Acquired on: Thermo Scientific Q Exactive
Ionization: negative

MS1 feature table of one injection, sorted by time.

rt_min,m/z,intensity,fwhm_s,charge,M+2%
13.48,123.858,4.8e4,36,-,-
13.48,123.946,4.4e4,7,-,-
13.48,110.036,3.6e4,82,-,-
13.50,196.994,3.5e5,76,-,-
13.50,195.088,2.2e5,9,-,-
13.50,232.979,1.4e5,76,-,-
13.50,247.990,1.1e5,40,-,-
13.50,173.957,6.7e4,50,-,-
13.50,199.055,5.6e4,9,-,-
13.50,123.858,5.5e4,37,-,-
13.50,216.900,5.2e4,51,-,-
13.50,74.988,4.9e4,44,-,-
13.50,238.877,3.9e4,36,-,-
13.50,114.897,3.8e4,64,-,-
13.50,129.019,3.6e4,60,-,-
13.53,154.947,3.5e5,80,-,-
13.53,115.939,6.4e4,87,-,-
13.53,156.028,6.1e4,11,-,-
13.53,216.036,5.4e4,9,-,-
13.55,334.177,1.5e5,11,-,-
13.55,203.869,1.1e5,70,-,-
13.55,232.014,5.2e4,14,-,-
13.55,286.102,5.1e4,9,-,-
13.55,472.207,4.4e4,20,-,-
13.55,227.065,4.4e4,10,-,-
13.57,118.010,1.5e5,9,-,-
13.57,141.070,8.5e4,24,-,-
13.57,355.978,7.4e4,49,-,-
13.57,127.051,7.1e4,13,-,-
13.57,321.047,3.7e4,11,-,-
13.60,272.108,2.8e5,11,-,-
13.60,128.035,1.8e5,14,-,-
13.60,217.976,1.7e5,21,-,-
13.60,173.986,1.3e5,21,-,-
13.60,143.071,1.3e5,160,-,-
13.60,155.976,9.4e4,21,-,-
13.60,136.040,5.4e4,117,-,-
13.62,102.056,1.3e5,13,-,-
13.62,279.997,7.1e4,23,-,-
13.62,248.973,6.8e4,148,-,-
13.62,168.028,4.5e4,10,-,-
13.62,116.972,3.7e4,14,-,-
13.65,242.097,1.3e5,20,-,-
13.65,156.998,7.9e4,105,-,-
13.65,113.926,6.7e4,16,-,-
13.67,320.047,3.2e5,40,-,-
13.67,462.114,8.4e4,9,-,-
13.67,279.000,8.3e4,41,-,-
13.67,100.004,6.6e4,94,-,-
13.67,267.057,4.3e4,13,-,-
13.67,321.061,4.3e4,13,-,-
13.69,245.075,3.8e5,14,1,-
13.69,290.119,2.1e5,14,-,-
13.69,116.888,1.6e5,23,-,-
13.69,194.818,1.3e5,20,-,-
13.69,415.141,6.0e4,14,-,-
13.69,174.934,4.5e4,16,-,-
13.69,105.032,4.3e4,16,-,-
13.69,200.023,3.9e4,18,-,-
13.69,159.023,3.9e4,36,-,-
13.72,416.144,4.2e5,18,-,-
13.72,189.013,2.8e5,14,-,-
13.72,262.024,1.3e5,16,-,-
13.72,316.116,1.1e5,7,-,-
13.72,458.191,8.8e4,10,-,-
13.72,161.994,5.1e4,13,-,-
13.72,268.041,4.5e4,13,-,-
13.72,145.098,4.0e4,58,-,-
13.72,253.041,3.7e4,9,-,-
13.72,243.953,3.6e4,11,-,-
13.74,129.056,3.8e5,308,-,-
13.74,231.060,3.4e5,11,1,-
13.74,186.038,3.1e5,14,-,-
13.74,132.923,1.6e5,20,-,-
13.74,234.958,1.6e5,20,-,-
13.74,100.933,1.3e5,20,-,-
13.74,202.029,1.1e5,75,-,-
13.74,290.894,6.5e4,17,-,-
13.74,144.027,6.4e4,14,-,-
13.74,238.949,6.2e4,28,-,-
13.74,246.047,5.3e4,16,-,-
13.74,261.040,4.9e4,14,-,-
13.74,247.025,4.1e4,10,-,-
13.74,389.126,4.1e4,19,-,-
13.76,104.002,1.5e5,10,-,-
13.76,104.069,1.3e5,17,-,-
13.76,202.003,1.2e5,16,-,-
13.76,203.960,1.1e5,14,-,-
13.76,159.992,7.2e4,14,-,-
13.76,356.977,6.6e4,20,-,-
13.76,214.048,6.5e4,6,-,-
13.76,208.020,6.4e4,14,-,-
13.76,186.026,5.6e4,14,-,-
13.76,344.027,5.1e4,13,-,-
13.76,307.046,4.9e4,10,-,-
13.76,284.006,4.7e4,13,-,-
13.79,116.968,1.7e5,26,1,-
13.79,471.084,4.6e4,11,-,-
13.81,203.023,2.7e5,69,-,-
13.81,350.860,1.5e5,17,1,-
13.81,134.944,8.8e4,20,-,-
13.81,237.956,8.5e4,21,-,-
13.81,97.931,4.7e4,30,-,-
13.83,161.913,3.6e5,13,-,-
13.83,118.927,3.5e5,28,-,-
13.83,218.942,3.2e5,26,-,-
13.83,196.904,2.6e5,18,-,-
13.83,285.001,1.8e5,23,-,-
13.83,274.880,1.7e5,13,-,-
13.83,223.984,1.6e5,4,-,-
13.83,176.895,1.6e5,16,-,-
13.83,270.888,1.6e5,11,-,-
13.83,100.926,1.1e5,27,-,-
13.83,193.911,1.1e5,40,-,-
13.83,177.903,9.0e4,20,-,-
13.83,316.890,7.3e4,6,-,-
13.83,238.000,7.2e4,4,-,-
13.83,138.890,6.6e4,23,-,-
13.83,158.009,4.3e4,11,-,-
13.86,132.900,3.4e5,27,-,-
13.86,88.988,2.7e5,13,-,-
13.86,85.999,1.1e5,110,-,-
13.86,296.829,7.8e4,7,-,-
13.86,122.024,7.2e4,34,-,-
13.86,227.830,6.6e4,9,-,-
13.86,106.041,5.5e4,4,-,-
13.86,178.844,5.3e4,9,-,-
13.86,299.970,4.7e4,10,-,-
13.88,261.835,4.3e5,6,-,-
13.88,257.845,2.8e5,6,-,-
13.88,314.877,2.1e5,7,-,-
13.88,79.957,2.1e5,9,-,-
13.88,198.881,1.8e5,7,-,-
13.88,254.949,1.8e5,10,-,-
13.88,118.942,1.6e5,11,-,-
13.88,178.963,1.5e5,11,-,-
13.88,156.926,1.3e5,7,-,-
13.88,176.933,1.2e5,7,-,-
13.88,176.917,1.1e5,6,-,-
13.88,314.865,7.6e4,7,-,-
13.88,171.910,5.4e4,9,-,-
13.88,492.879,5.1e4,7,-,-
13.88,144.915,4.1e4,9,-,-
13.91,195.926,4.0e5,7,-,-
13.91,143.915,3.1e5,13,-,-
13.91,330.842,2.8e5,7,-,-
13.91,175.937,2.3e5,7,-,-
13.91,336.858,2.2e5,9,-,-
13.91,292.895,1.7e5,7,-,-
13.91,198.883,1.3e5,7,-,-
13.91,103.040,1.2e5,73,-,-
13.91,218.905,1.1e5,9,-,-
13.91,352.823,8.0e4,7,-,-
13.91,232.874,5.1e4,6,-,-
13.91,322.829,5.0e4,6,-,-
13.91,456.807,4.9e4,7,-,-
13.91,472.772,4.5e4,6,-,-
13.91,276.918,4.2e4,6,-,-
13.93,92.975,2.3e5,101,-,-
13.93,451.116,2.0e5,9,-,-
13.93,320.827,1.7e5,7,-,-
13.93,116.888,1.7e5,20,-,-
13.93,292.836,1.5e5,7,-,-
13.93,312.972,1.2e5,9,-,-
13.93,238.891,1.0e5,10,-,-
13.93,317.828,9.7e4,7,-,-
13.93,318.826,9.3e4,6,-,-
13.93,178.950,9.3e4,10,-,-
13.93,94.972,9.1e4,82,-,-
13.93,134.845,7.9e4,27,-,-
13.93,336.878,7.8e4,7,-,-
13.93,276.931,5.4e4,9,-,-
13.93,319.828,5.2e4,6,-,-
13.93,283.043,5.1e4,7,-,-
13.93,105.955,4.6e4,63,-,-
13.93,187.905,4.2e4,10,-,-
13.95,217.854,2.7e5,10,-,-
13.95,194.819,2.2e5,7,-,-
13.95,274.879,1.7e5,6,-,-
13.95,270.888,1.2e5,6,-,-
13.95,166.014,1.2e5,33,-,-
13.95,200.945,9.8e4,10,-,-
13.95,205.867,9.8e4,56,-,-
13.95,312.855,9.6e4,6,-,-
13.95,134.844,8.6e4,27,-,-
13.95,310.855,7.3e4,9,-,-
13.95,117.056,6.7e4,153,-,-
13.95,159.893,4.7e4,7,-,-
13.95,306.857,4.5e4,7,-,-
13.95,219.942,3.9e4,26,-,-
13.95,127.040,3.8e4,137,-,-
13.98,240.870,3.2e5,6,-,-
13.98,278.000,3.1e5,4,-,-
13.98,238.870,2.3e5,6,-,-
13.98,237.871,2.0e5,6,-,-
13.98,234.872,1.9e5,6,-,-
13.98,232.883,1.5e5,6,-,-
13.98,133.014,1.5e5,11,-,-
13.98,416.144,1.4e5,4,-,-
13.98,248.072,1.4e5,6,-,-
13.98,242.872,1.2e5,6,-,-
13.98,239.871,1.2e5,6,-,-
13.98,234.958,1.1e5,7,-,-
13.98,285.001,1.1e5,7,-,-
13.98,100.933,1.0e5,4,-,-
13.98,284.919,1.0e5,6,-,-
13.98,159.971,1.0e5,6,-,-
13.98,147.030,3.6e4,47,-,-
14.00,154.947,1.8e5,7,-,-
14.00,196.994,1.4e5,7,-,-
14.00,232.979,6.3e4,7,-,-
14.00,245.075,5.7e4,6,-,-
14.00,200.023,5.0e4,7,-,-
14.02,290.119,2.3e5,7,-,-
14.02,162.893,1.8e5,17,-,-
14.02,304.134,1.6e5,6,-,-
14.02,278.981,1.4e5,7,-,-
14.02,160.892,1.3e5,14,-,-
14.02,156.895,1.1e5,13,-,-
14.02,242.052,1.0e5,7,-,-
14.02,161.894,8.7e4,13,-,-
14.02,158.893,6.3e4,16,-,-
14.02,134.916,6.0e4,9,-,-
14.02,110.036,3.8e4,50,-,-
14.05,298.114,4.2e5,6,-,-
14.05,158.970,3.5e5,4,-,-
14.05,204.986,2.0e5,30,-,-
14.05,261.049,2.0e5,9,-,-
14.05,286.177,1.9e5,10,1,-
14.05,219.002,1.5e5,10,-,-
14.05,247.033,1.3e5,10,-,-
14.05,159.893,1.2e5,20,-,-
14.05,215.032,7.2e4,7,-,-
14.05,164.895,6.7e4,24,-,-
14.05,114.975,4.0e4,74,-,-
14.05,198.905,3.9e4,19,-,-
14.07,96.976,4.1e5,44,-,-
14.07,161.045,2.4e5,9,-,-
14.07,194.937,9.4e4,13,-,-
14.07,125.024,6.0e4,9,-,-
14.07,204.904,5.9e4,16,-,-
14.07,277.033,4.9e4,7,-,-
14.07,275.065,4.5e4,9,-,-
14.10,272.969,6.3e4,24,-,-
14.10,239.968,5.7e4,14,-,-
14.10,232.893,5.1e4,10,-,-
14.10,157.014,4.6e4,11,-,-
14.10,202.903,4.3e4,16,-,-
14.14,216.028,3.2e5,16,1,8
14.14,132.946,2.3e5,16,-,-
14.14,296.882,2.2e5,14,-,-
14.14,314.980,1.6e5,16,-,-
14.14,432.815,8.4e4,13,-,-
14.14,299.002,7.8e4,19,-,-
14.14,396.838,6.4e4,11,-,-
14.14,298.880,6.2e4,11,-,-
14.14,330.870,5.7e4,14,-,-
14.14,97.977,5.5e4,6,-,-
14.14,214.955,4.7e4,13,-,-
14.14,356.903,4.6e4,11,-,-
14.14,454.898,4.2e4,7,-,-
14.14,160.001,3.8e4,29,-,-
14.14,370.946,3.8e4,17,-,-
14.14,494.815,3.6e4,17,-,-
14.17,408.911,3.4e5,10,1,28
14.17,450.921,2.1e5,9,-,-
14.17,350.869,2.0e5,13,-,-
14.17,159.939,1.4e5,13,-,-
14.17,354.924,1.4e5,10,-,-
14.17,198.897,1.3e5,13,-,-
14.17,290.934,1.1e5,14,-,-
14.17,160.968,8.2e4,17,-,-
14.17,134.943,7.8e4,14,-,-
14.17,407.089,7.2e4,16,-,-
14.17,448.846,6.9e4,10,-,-
14.17,452.919,6.8e4,7,-,-
14.17,550.877,6.0e4,7,-,-
14.17,328.890,5.9e4,10,-,-
14.17,412.957,5.7e4,14,-,-
14.17,336.971,5.7e4,10,-,-
14.17,336.817,5.6e4,21,-,-
14.17,388.911,5.2e4,10,-,-
14.17,396.857,5.1e4,10,-,-
14.17,95.986,5.0e4,20,-,-
14.17,434.794,5.0e4,20,-,-
14.17,214.905,4.8e4,13,-,-
14.17,299.989,4.8e4,10,-,-
14.17,648.854,4.1e4,7,-,-
14.17,172.985,4.0e4,14,-,-
14.17,139.994,4.0e4,13,-,-
14.17,590.812,4.0e4,11,-,-
14.17,450.122,4.0e4,9,-,-
14.17,337.945,3.8e4,9,-,-
14.17,324.133,3.7e4,10,-,-
14.19,212.957,3.7e5,13,-,-
14.19,192.957,2.8e5,19,-,-
14.19,334.838,2.4e5,16,-,-
14.19,256.947,2.4e5,13,-,-
14.19,511.146,2.1e5,10,-,-
14.19,451.126,2.0e5,10,-,-
14.19,394.859,1.8e5,11,-,-
14.19,490.856,1.7e5,10,-,-
14.19,412.167,1.3e5,10,-,-
14.19,452.900,1.3e5,10,-,-
14.19,143.970,1.0e5,13,-,-
14.19,492.836,9.8e4,10,-,-
14.19,238.859,9.1e4,23,-,-
14.19,229.093,8.7e4,11,-,-
14.19,374.949,7.9e4,16,-,-
14.19,203.991,7.8e4,30,-,-
14.19,172.001,7.6e4,14,-,-
14.19,335.138,7.2e4,9,-,-
14.19,506.888,6.8e4,9,-,-
14.19,609.123,6.7e4,9,-,-
14.19,139.975,6.2e4,19,-,-
14.19,416.145,6.1e4,13,-,-
14.19,588.833,5.5e4,10,-,-
14.19,336.836,5.1e4,21,-,-
14.19,292.827,5.0e4,20,-,-
14.19,492.854,4.8e4,10,-,-
14.19,298.861,4.6e4,19,-,-
14.19,376.906,4.0e4,11,-,-
14.19,549.102,3.9e4,9,-,-
14.19,253.984,3.7e4,9,-,-
14.19,293.999,3.6e4,16,-,-
14.19,123.946,3.6e4,46,-,-
14.22,174.934,1.4e5,17,-,-
14.22,352.145,1.3e5,11,-,-
14.22,458.191,1.0e5,11,-,-
14.22,118.927,9.8e4,20,-,-
14.22,472.207,6.8e4,13,-,-
14.22,216.994,5.5e4,21,-,-
14.22,510.143,5.2e4,10,-,-
14.22,150.002,5.1e4,144,-,-
14.22,230.913,5.0e4,17,-,-
14.22,157.930,5.0e4,19,-,-
14.26,156.969,6.7e4,17,-,-
14.29,159.965,6.4e4,32,-,-
14.29,130.060,4.7e4,99,-,-
14.31,116.959,1.4e5,30,-,-
14.33,160.949,2.7e5,30,-,-
14.33,219.002,1.1e5,20,-,-
14.33,145.098,4.0e4,36,-,-
14.36,136.891,3.0e5,20,-,-
14.36,135.895,1.1e5,20,-,-
14.38,155.065,2.0e5,13,-,-
14.38,154.123,4.2e4,22,-,-
14.41,93.046,1.2e5,19,-,-
14.41,120.012,6.2e4,24,-,-
14.41,137.892,3.8e4,19,-,-
14.41,117.955,3.7e4,27,-,-
14.41,192.018,3.7e4,17,-,-
14.43,77.015,1.2e5,26,-,-
14.43,255.013,6.3e4,14,-,-
14.43,365.051,5.4e4,21,-,-
14.46,157.053,2.0e5,13,-,-
14.46,96.969,1.0e5,27,-,-
14.46,270.003,1.0e5,30,-,-
14.46,110.072,6.3e4,29,-,-
14.46,161.944,4.7e4,24,-,-
14.48,318.864,4.8e4,12,-,-
14.50,162.939,1.6e5,17,-,-
14.50,95.980,1.2e5,31,-,-
14.50,236.918,9.0e4,7,-,-
14.50,220.887,8.9e4,9,-,-
14.50,278.929,8.5e4,9,-,-
14.50,248.072,4.6e4,12,-,-
14.50,106.041,4.4e4,41,-,-
14.50,271.998,4.1e4,14,-,-
14.53,189.013,1.6e5,13,-,-
14.53,203.028,8.7e4,13,-,-
14.53,239.039,7.2e4,10,-,-
14.55,220.944,1.4e5,8,-,-
14.55,144.975,9.5e4,7,-,-
14.55,155.063,4.2e4,10,-,-
14.58,100.985,1.7e5,8,-,-
14.58,302.947,9.1e4,7,-,-
14.58,98.975,7.5e4,4,-,-
14.58,256.995,5.2e4,10,-,-
14.60,262.955,4.1e5,7,-,-
14.60,127.996,2.9e5,4,-,-
14.60,195.905,2.7e5,14,-,-
14.60,76.970,2.4e5,30,-,-
14.60,159.939,1.8e5,4,-,-
14.60,196.983,1.8e5,8,-,-
14.60,384.950,1.0e5,6,-,-
14.60,162.960,1.0e5,7,-,-
14.60,310.935,8.1e4,7,-,-
14.60,156.944,7.4e4,4,-,-
14.60,368.919,5.5e4,6,-,-
14.60,228.931,5.3e4,6,-,-
14.60,300.991,4.5e4,6,-,-
14.60,548.956,4.5e4,6,-,-
14.60,145.970,3.8e4,6,-,-
14.62,224.165,3.6e5,12,-,-
14.62,278.986,3.4e5,10,-,-
14.62,232.979,3.4e5,6,-,-
14.62,352.945,2.3e5,7,-,-
14.62,344.958,2.3e5,8,-,-
14.62,100.009,2.1e5,18,-,-
